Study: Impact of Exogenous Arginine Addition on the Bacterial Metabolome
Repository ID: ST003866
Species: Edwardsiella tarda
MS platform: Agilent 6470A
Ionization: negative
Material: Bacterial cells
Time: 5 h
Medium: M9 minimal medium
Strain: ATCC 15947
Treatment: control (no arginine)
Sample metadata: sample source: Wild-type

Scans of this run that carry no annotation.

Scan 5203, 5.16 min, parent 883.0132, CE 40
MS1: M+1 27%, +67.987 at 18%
<MZ>78.9580 221.7956 391.9909 230.8550 840.9975 134.0462 214.8600 247.8582 767.2965</MZ>
<height>100 80 58 55 50 46 46 36 34</height>

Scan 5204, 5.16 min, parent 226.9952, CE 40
<MZ>162.9979 158.9778 226.9960 130.9825 142.9910 180.9911 92.9942 137.0011 224.8248 86.9928 206.9888 224.8028 183.0094 91.0194 188.1951 51.9919</MZ>
<height>100 71 60 56 50 47 42 20 16 13 12 10 9 9 9 9</height>

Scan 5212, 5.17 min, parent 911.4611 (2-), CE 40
<MZ>911.4638 902.4526 255.1093 902.9587 127.0499 242.1134 237.0986 180.1136 224.1020 198.0884 472.2148 220.6045 450.1654 128.0340 468.1760 197.1039 893.4500 181.0609 833.5062 339.2526 180.0769 903.4558</MZ>
<height>100 24 13 13 9 7 6 4 4 3 3 3 3 3 3 2 2 2 2 2 2 2</height>

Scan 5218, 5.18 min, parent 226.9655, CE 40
<MZ>162.9977 158.9774 142.9916 130.9823 92.9946 180.9907 137.0007 206.9877 86.9926 135.0053 111.0051</MZ>
<height>100 54 46 43 37 23 22 11 9 8 8</height>

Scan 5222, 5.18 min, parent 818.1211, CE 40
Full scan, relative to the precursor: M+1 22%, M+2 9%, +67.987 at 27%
<MZ>78.9577 134.0458 730.1088 750.1318 96.9683 708.1214 138.9811 653.0933 793.0173 473.9834 659.5339 64.0860 758.3254 294.9366 208.0367</MZ>
<height>100 39 37 22 12 12 12 11 11 11 10 10 10 10 9</height>

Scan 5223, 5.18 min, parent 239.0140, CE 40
<MZ>183.9127 102.9558 239.0160 181.8971 135.0052 175.0178 155.0120 198.9823 94.9927 78.9985 114.9980 56.0497 130.9378 125.9974 126.0637 103.9194</MZ>
<height>100 87 79 69 38 31 30 26 22 19 17 17 15 15 15 15</height>

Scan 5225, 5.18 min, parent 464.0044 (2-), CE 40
<MZ>267.2326 78.9578 196.0373 221.2621 140.0100 295.2627</MZ>
<height>100 15 6 4 3 3</height>

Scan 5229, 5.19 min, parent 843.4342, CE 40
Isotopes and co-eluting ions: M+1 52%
<MZ>843.4295 88.0390 78.9578 825.4327 113.0339 689.2582 96.0074 404.0095 238.7564 248.2880 309.0562 206.0547 192.0136 61.0208</MZ>
<height>100 39 34 30 29 23 23 21 20 20 20 19 18 17</height>

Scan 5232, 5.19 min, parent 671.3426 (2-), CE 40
<MZ>671.3422 662.3387 662.8387 127.0497 653.8228 96.0078 649.3254 640.3251 323.1705 226.1548 237.1344 113.0337 525.2808 365.1929 303.4513 268.1767 653.3336 243.1815 128.0334 654.3193 382.2202 154.0968</MZ>
<height>100 38 19 12 11 11 9 9 8 8 5 5 5 5 5 5 4 4 4 4 4 4</height>

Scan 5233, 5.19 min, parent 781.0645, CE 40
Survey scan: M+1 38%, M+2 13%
<MZ>78.9577 781.0627 214.8603 230.8550 284.9022 247.8576 134.0464 347.9000 245.8429 391.9895 563.9971 478.9308 158.9237 479.9387 710.9073 582.0123 271.8578 181.8370 662.0275 232.8696 329.8838 471.8068</MZ>
<height>100 97 62 53 30 30 24 22 19 19 19 14 13 13 12 11 11 11 11 10 10 9</height>

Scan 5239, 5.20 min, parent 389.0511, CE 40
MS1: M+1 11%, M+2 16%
<MZ>389.0511 79.9560 146.0811 277.1210 275.1066 78.9575 112.9365 53.8943 78.1082 89.0351</MZ>
<height>100 71 32 29 12 8 7 6 6 6</height>

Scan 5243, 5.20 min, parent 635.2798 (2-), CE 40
<MZ>635.2786 145.0605 626.2737 127.0500 620.2733 381.1416 411.1512 96.0076 128.0340 626.7725 260.1031 184.0715 841.4012 242.0932 620.7790 611.2669 140.0816 357.1994 98.0231 99.0181 201.0977 155.0812</MZ>
<height>100 14 10 10 10 9 9 6 5 5 4 4 4 3 3 3 3 3 2 2 2 2</height>

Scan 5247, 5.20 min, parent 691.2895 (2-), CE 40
<MZ>691.2901 669.2751 154.0610 669.7776 668.8007 647.2626 127.0505 113.0343 167.0453 572.3174 119.0489 703.2534 153.0657 581.2397 210.0886 638.2635 378.1415 130.0609 747.2762 124.0390 128.0338 660.2728</MZ>
<height>100 78 47 31 22 20 15 14 14 13 12 11 10 10 10 10 9 9 9 9 9 8</height>

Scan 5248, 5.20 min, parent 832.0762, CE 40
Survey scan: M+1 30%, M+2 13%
<MZ>832.0759 78.9578 280.8606 314.9279 529.9500 224.8075 614.0049 272.9503 334.9066 511.9398 134.0462 65.0540 165.7911 544.9979 327.3152 503.8611 650.7155</MZ>
<height>100 49 30 18 15 14 14 13 12 11 9 9 9 8 8 8 8</height>

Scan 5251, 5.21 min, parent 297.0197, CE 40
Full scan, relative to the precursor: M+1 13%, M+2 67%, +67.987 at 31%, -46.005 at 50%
<MZ>89.0230 218.0988 218.1255 229.0331 157.0107 78.9579 161.0443 297.0228 195.0062 192.9904 96.9590 215.0128 229.1569</MZ>
<height>100 94 60 34 32 30 27 22 21 18 17 15 15</height>

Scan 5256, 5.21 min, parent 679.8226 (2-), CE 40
<MZ>679.8217 670.8156 648.8027 657.8086 128.0340 467.2729 649.3036 658.3132 671.3211 354.1877 626.7902 127.0494 130.0854 572.3182 425.2494 96.0071 176.0449 222.1235 297.1537 113.0339 635.7961 240.1344</MZ>
<height>100 47 36 27 22 20 17 15 12 11 10 9 8 8 8 7 7 7 6 6 6 6</height>

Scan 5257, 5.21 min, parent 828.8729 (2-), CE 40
<MZ>828.8719 806.8583 154.0610 807.3600 217.5975 217.5710 127.0495 144.1127 784.8480 119.0486 210.0870 819.4054 184.0719 134.0453 167.0446 511.9995 819.8820 378.1407 153.0657 203.0813 291.1813 124.0391</MZ>
<height>100 27 15 13 12 7 6 6 5 5 4 4 4 4 4 4 3 3 3 3 3 3</height>

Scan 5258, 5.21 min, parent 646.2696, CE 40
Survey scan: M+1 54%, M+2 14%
<MZ>128.0339 127.0501 637.2673 631.2677 622.2681 616.2568 96.0073 433.1296 601.2665 628.2579 73.0392 291.3035 622.7656 226.0607 86.9703</MZ>
<height>100 97 78 76 70 67 64 54 52 50 50 49 49 42 40</height>

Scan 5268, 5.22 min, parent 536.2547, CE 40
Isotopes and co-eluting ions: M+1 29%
<MZ>218.2437 536.2556 78.9578 118.0652 164.0706 147.0615 270.8789 147.0470 202.0400 211.2630</MZ>
<height>100 80 36 13 12 11 10 10 9 8</height>

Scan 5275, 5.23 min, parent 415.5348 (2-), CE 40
<MZ>78.9578 134.0459 752.1174 394.5289 710.1041</MZ>
<height>100 7 7 4 4</height>

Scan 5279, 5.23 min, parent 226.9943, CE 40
<MZ>162.9980 142.9916 226.9963 92.9944 217.8259 130.9825 158.9771 217.8527 180.9910 137.0013 135.0053 111.0046 125.8975 114.9877 206.9868 187.0001 199.0024 178.9924 128.9392 94.9924 114.9657 114.9988</MZ>
<height>100 70 57 45 36 32 32 26 13 9 8 7 7 7 6 6 5 5 5 5 5 5</height>

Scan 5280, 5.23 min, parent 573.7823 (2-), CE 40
<MZ>564.7755 573.7819 217.6105 88.0389 565.2773 96.0079 217.0980 291.1464 327.1666 238.1193 321.1576 128.0343 217.6367 127.0498 323.1745 424.1829 705.3668 199.0871 96.9682 303.4476 113.0342 98.0231</MZ>
<height>100 84 58 37 35 33 28 17 14 13 13 13 12 12 11 10 10 10 9 8 8 8</height>

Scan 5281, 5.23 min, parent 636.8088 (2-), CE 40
<MZ>636.8048 627.8021 627.2942 605.2873 614.2953 614.7922 605.7928 583.2758 127.0500 282.1941 628.3017 240.1337 425.2516 96.0071 467.2703 485.2833 222.1238 130.0856 300.2027 681.2612 93.0441 195.0759</MZ>
<height>100 42 32 28 27 19 18 18 18 17 16 16 14 14 13 13 13 11 10 10 9 9</height>

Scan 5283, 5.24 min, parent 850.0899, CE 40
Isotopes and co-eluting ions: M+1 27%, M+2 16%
<MZ>832.0728 78.9579 614.0067 280.8588 694.4391 293.8865 588.1849 332.0633 104.0933 390.0095 462.0694 329.9754 164.9037</MZ>
<height>100 44 28 26 22 20 18 17 17 16 15 15 15</height>

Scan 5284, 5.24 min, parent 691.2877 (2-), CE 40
<MZ>691.2821 669.2786 668.7965 154.0615 669.7775 113.0342 647.2653 184.0715 127.0498 128.0343 572.3195 222.9879 646.7894 581.2340 167.0450 145.0969 96.0077 153.0652 119.0490 210.0886 166.0612 660.2657</MZ>
<height>100 67 42 41 31 21 19 16 15 14 13 13 11 11 11 10 10 10 9 9 8 8</height>

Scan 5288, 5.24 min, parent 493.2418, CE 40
<MZ>493.2422 96.0077 475.1869 130.0864 78.9580 262.1565 296.2683 206.1299 189.1124 128.0338 138.9437 115.0024 57.9748 55.0202</MZ>
<height>100 40 29 21 20 19 17 17 16 16 13 12 11 11</height>

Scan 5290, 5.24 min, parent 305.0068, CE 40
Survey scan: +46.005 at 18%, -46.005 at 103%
<MZ>174.9557 154.9914 146.9603 233.9454 103.9190 87.9239 240.9896 223.0000 189.9566 182.9869 92.9946 286.9969 300.1282 116.9943 202.9928 228.2024 174.1997 124.0707 105.8776 82.0797</MZ>
<height>100 67 53 38 33 25 25 24 23 23 23 21 21 20 19 18 16 16 16 15</height>

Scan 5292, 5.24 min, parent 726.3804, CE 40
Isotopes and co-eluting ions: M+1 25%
<MZ>726.3785 130.0857 127.0497 224.8069 128.0341 703.7775 78.9580 188.8409 84.0183</MZ>
<height>100 48 39 38 36 26 25 23 20</height>

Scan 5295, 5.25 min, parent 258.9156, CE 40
<MZ>146.9380 102.9476 195.0069 175.0001 149.0047 154.9934 190.9273 240.9727 196.9837 152.9511 245.0361 113.1446 142.9921</MZ>
<height>100 98 80 66 34 33 32 29 26 23 22 22 21</height>

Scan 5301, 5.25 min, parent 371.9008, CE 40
<MZ>217.8494 143.0703 340.1162 241.0726 78.9578 235.9256 217.8242 255.0902 151.0674 87.9245 196.0376 219.0404 169.8904 104.0271</MZ>
<height>100 71 33 32 24 23 11 11 9 9 9 9 8 8</height>

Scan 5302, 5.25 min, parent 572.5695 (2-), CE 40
<MZ>572.5698 219.3130 383.1908 127.0500 88.0389 128.0341 96.9682 554.2516 159.0755 96.0072 82.0284 170.0554 130.0854 223.1069 101.8328 134.0458 250.1539 555.2487 240.5915 233.5432 140.0035 177.1460</MZ>
<height>100 38 25 23 21 15 11 10 8 7 6 6 6 6 6 5 5 5 5 5 5 5</height>

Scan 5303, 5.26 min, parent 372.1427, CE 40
<MZ>143.0702 340.1162 372.1412 78.9579 241.0722 255.0884 224.8169 235.9262 125.0597 103.9193 298.3106</MZ>
<height>100 42 30 29 27 27 19 18 16 10 10</height>

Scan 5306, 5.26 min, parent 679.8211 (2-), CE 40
<MZ>679.8201 670.8138 657.2995 657.8022 648.8046 127.0498 128.0339 670.3047 358.1035 671.3215 661.2639 96.0074 467.2732 130.0856 297.1562 113.0338 223.3123 649.3113 259.1200 130.0608 254.1256 658.3113</MZ>
<height>100 36 32 28 25 22 21 21 19 18 17 16 13 13 12 12 11 11 11 10 10 10</height>

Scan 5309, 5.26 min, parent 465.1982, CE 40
<MZ>268.2363 78.9578 267.0980 267.2321 447.1891 465.2000 98.0234 116.0700 134.0466 96.0074 177.2079 319.9946 55.0749 271.3117 58.0084</MZ>
<height>100 54 41 40 39 26 15 11 7 6 6 6 6 6 5</height>

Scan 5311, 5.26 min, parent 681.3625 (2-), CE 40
<MZ>681.3698 217.8488 405.1755 217.8218 671.8208 96.0077 127.0503 672.3300 128.0343 225.1347 303.4510 649.8113 243.1446 208.1087 672.8472 520.2007 113.0708 181.0588 420.2414 917.1518 124.0396 449.7563</MZ>
<height>100 41 31 20 20 18 14 10 10 10 9 8 7 7 7 6 6 6 6 5 5 5</height>

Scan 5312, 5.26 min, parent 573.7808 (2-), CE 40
<MZ>573.7818 564.7774 88.0392 565.2764 96.0081 221.2309 128.0341 127.0501 384.1945 217.0971 555.2697 238.1192 221.2054 96.9684 145.0615 785.4473 291.1487 152.9398 99.8983 110.0240 376.7776 321.1595</MZ>
<height>100 86 66 53 47 40 39 36 31 29 28 21 18 18 16 15 15 14 14 14 14 13</height>

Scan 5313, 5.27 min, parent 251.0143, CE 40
<MZ>96.9587 147.0051 220.8687 220.8937 210.9821 230.9885 126.9990 182.9872 167.0118 116.9946 187.0190 230.2537 92.9946 82.0718 62.0626 71.0488</MZ>
<height>100 58 30 29 26 25 24 24 22 20 19 16 15 12 11 11</height>

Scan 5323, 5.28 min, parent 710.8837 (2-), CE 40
<MZ>688.8688 689.3708 710.8846 127.0497 574.2802 228.1710 689.8741 128.0340 667.3430 483.2312 574.7786 224.1034 226.1184 153.0657 172.1077</MZ>
<height>100 42 23 12 12 6 6 6 4 4 4 4 3 3 3</height>

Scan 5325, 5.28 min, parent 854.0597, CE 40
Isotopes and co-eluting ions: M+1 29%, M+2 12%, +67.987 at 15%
<MZ>78.9575 812.0524 854.0629 449.9779 314.9256 332.9334 224.8078 68.9662 133.0674 224.8297 778.0333 146.0530 204.8488</MZ>
<height>100 99 78 59 50 32 30 27 27 27 26 24 23</height>

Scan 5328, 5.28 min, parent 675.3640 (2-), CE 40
<MZ>653.3506 675.3553 653.8516 127.0500 145.0608 223.5716 538.7605 96.0075 128.0341 665.8319 228.1716 181.0961 99.0073 666.3279 153.0657 99.0185 565.6789 113.0343 532.9238 422.2431 378.0616 170.0917</MZ>
<height>100 67 52 20 17 12 9 9 8 8 7 6 6 6 6 6 6 5 5 5 5 5</height>

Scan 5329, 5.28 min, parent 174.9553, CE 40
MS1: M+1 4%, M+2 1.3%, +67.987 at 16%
<MZ>146.9601 118.9650 174.9552 98.0234 128.0340 160.9756</MZ>
<height>100 35 15 4 4 3</height>

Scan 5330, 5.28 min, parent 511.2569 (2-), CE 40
<MZ>113.0342 217.8336 78.9578 96.9684 502.2526 131.0447 873.4519 96.0080 502.7581 180.0659 134.0464 116.0704 465.3280 436.2245 155.2964 256.9153 257.6812</MZ>
<height>100 87 39 36 30 16 16 11 10 10 10 9 9 8 8 7 7</height>

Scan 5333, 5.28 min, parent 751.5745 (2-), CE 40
<MZ>751.5717 709.1252 134.0459 158.9237 324.7989 220.0396 310.8201 346.0540 339.0772 292.8103 710.1201 625.9495 127.0501 391.9891 272.9543 208.0375 408.0112 541.8947 729.3384 211.0008 230.8545 340.0797</MZ>
<height>100 18 11 9 8 8 6 6 5 5 5 4 4 3 3 3 3 3 3 3 3 3</height>

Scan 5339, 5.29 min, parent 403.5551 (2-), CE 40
<MZ>78.9577 134.0459 88.0389 267.2340 96.9685 385.1508 222.5105 124.0390 158.9246 167.0449 116.0496 256.0958 141.0665 185.0564 403.5551 80.9621 208.0369 392.5717 127.0501 209.2778 62.4481 145.0603</MZ>
<height>100 30 19 18 13 11 11 10 9 9 9 8 7 7 6 5 4 4 4 4 4 4</height>

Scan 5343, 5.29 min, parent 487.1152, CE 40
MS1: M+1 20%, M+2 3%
<MZ>78.9578 357.0891 487.1151 96.9684 369.0890 128.0341</MZ>
<height>100 36 34 17 15 7</height>

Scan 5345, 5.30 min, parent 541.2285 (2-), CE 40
<MZ>541.2266 519.2159 497.2020 356.1432 113.0345 519.7173 78.9578 409.1614 184.1080 431.1773 127.0504 119.0494 128.0342 170.0927 176.0708 303.4502 113.0711 167.0452 88.0393 488.1947 83.0239 763.7107</MZ>
<height>100 61 50 19 18 17 15 13 11 11 11 10 10 10 9 8 8 8 7 7 7 6</height>

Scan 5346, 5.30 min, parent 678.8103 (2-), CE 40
<MZ>678.8107 656.7975 657.2968 184.1082 144.1131 127.0500 634.7792 176.0705 119.0488 128.0338 113.0339 153.0654 113.0702 291.1823 96.0078 146.0594 210.0881 124.0386 669.3004 167.0446 303.4339 184.0709</MZ>
<height>100 47 22 13 12 11 9 8 8 7 7 6 5 5 4 4 4 4 4 4 4 4</height>

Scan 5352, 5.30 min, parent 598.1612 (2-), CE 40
<MZ>598.1637 158.9245 218.1696 402.9949 96.9686 272.9583 111.0188 127.0502 96.0082 399.0987 116.0708 589.1602 793.3280 447.1885 128.0343 88.0392 164.0721 384.9886 323.0270 240.1356 196.5894 458.5678</MZ>
<height>100 36 36 18 14 12 12 12 8 7 7 6 6 5 5 5 5 5 5 4 4 4</height>

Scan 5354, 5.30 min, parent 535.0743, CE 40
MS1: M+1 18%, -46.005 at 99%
<MZ>78.9577 219.0983 219.0708 399.0989 379.0724 96.9682 361.0593 172.9976 248.0296 370.0267 447.0556 525.8914 78.0584 223.2315 357.0864</MZ>
<height>100 32 25 24 23 22 21 16 15 11 11 8 8 8 7</height>

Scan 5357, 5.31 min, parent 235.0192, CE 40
<MZ>103.9189 87.9240 167.0314 102.9473 151.0000 146.9375 170.9865 171.0064 130.9939 214.9939 127.0165 107.0101 194.9874 166.9918 190.9274 68.9944 87.0034 128.9955 102.9986 235.0171 105.9346 75.0036</MZ>
<height>100 58 57 51 51 32 29 29 26 25 21 21 20 15 14 13 13 12 11 10 9 9</height>

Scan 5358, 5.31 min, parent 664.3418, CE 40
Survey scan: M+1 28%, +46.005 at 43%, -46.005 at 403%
<MZ>664.3517 224.8122 224.8333 113.0343 646.3311 78.9577 222.1238 470.3836 410.0834 287.6831 122.9043 305.9895 233.2773</MZ>
<height>100 26 24 23 20 20 20 20 19 18 17 17 16</height>

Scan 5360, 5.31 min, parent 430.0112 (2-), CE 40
<MZ>78.9578 781.0650 230.8540</MZ>
<height>100 7 4</height>

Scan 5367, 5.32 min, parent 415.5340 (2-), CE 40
<MZ>78.9578 218.8510 134.0459 219.0231 752.1135 219.0443 394.5310 218.8855 710.1084 219.0034</MZ>
<height>100 7 5 5 5 4 4 4 3 3</height>

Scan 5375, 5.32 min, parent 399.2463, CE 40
<MZ>78.9580 96.9684 357.0887</MZ>
<height>100 29 17</height>

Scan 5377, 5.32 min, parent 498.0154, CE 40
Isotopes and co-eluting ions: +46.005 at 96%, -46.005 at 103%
<MZ>78.9578 409.9998 452.0102 263.9184 196.8937 391.9895 219.2334 96.9683 185.9014 247.9421 178.8835 346.0035 268.9345 332.9950 306.9240 238.9232 279.9364 330.0358 193.8951 205.9435 277.9536 256.9671</MZ>
<height>100 79 75 40 28 28 19 18 12 10 9 8 8 7 6 6 5 5 5 4 4 4</height>

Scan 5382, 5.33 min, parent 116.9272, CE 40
<MZ>116.9276 99.9245 100.9247 73.0281</MZ>
<height>100 18 2 1</height>

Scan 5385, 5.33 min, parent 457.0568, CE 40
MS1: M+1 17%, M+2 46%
<MZ>78.9578 399.0989 96.9683 357.0887 457.0562 415.0037 379.0716</MZ>
<height>100 73 26 20 9 4 3</height>

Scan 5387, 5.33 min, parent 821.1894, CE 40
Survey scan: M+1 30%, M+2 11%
<MZ>78.9578 399.0990 96.9683 357.0886</MZ>
<height>100 96 24 21</height>

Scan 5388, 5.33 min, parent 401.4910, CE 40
<MZ>78.9580 96.9684 359.0872 80.9620 98.9725</MZ>
<height>100 28 16 9 3</height>

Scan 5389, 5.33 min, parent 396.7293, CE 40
<MZ>78.9578 228.2044 227.2016 96.9679 274.9988 137.0348 306.0161 340.2464 247.9361</MZ>
<height>100 88 43 39 36 35 33 30 28</height>

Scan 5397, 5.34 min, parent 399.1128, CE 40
<MZ>78.9580 96.9683 357.0887</MZ>
<height>100 29 17</height>

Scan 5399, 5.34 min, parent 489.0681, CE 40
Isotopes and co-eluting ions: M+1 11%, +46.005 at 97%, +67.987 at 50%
<MZ>78.9578 248.0306 361.0597 379.0698 172.9973 401.0534 230.0196 302.0400 283.0465 421.0840 134.0458 181.0258 208.0371 301.0562 443.0669 146.0811 339.0787 435.4576 370.0269 447.0613 452.3874 96.9682</MZ>
<height>100 57 51 40 28 22 22 18 18 16 15 15 15 12 11 10 9 9 8 7 6 6</height>

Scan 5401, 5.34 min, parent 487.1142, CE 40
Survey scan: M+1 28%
<MZ>78.9578 487.1151 357.0889 96.9684 369.0886 128.0343 127.0502 117.0181</MZ>
<height>100 37 33 18 11 7 4 4</height>
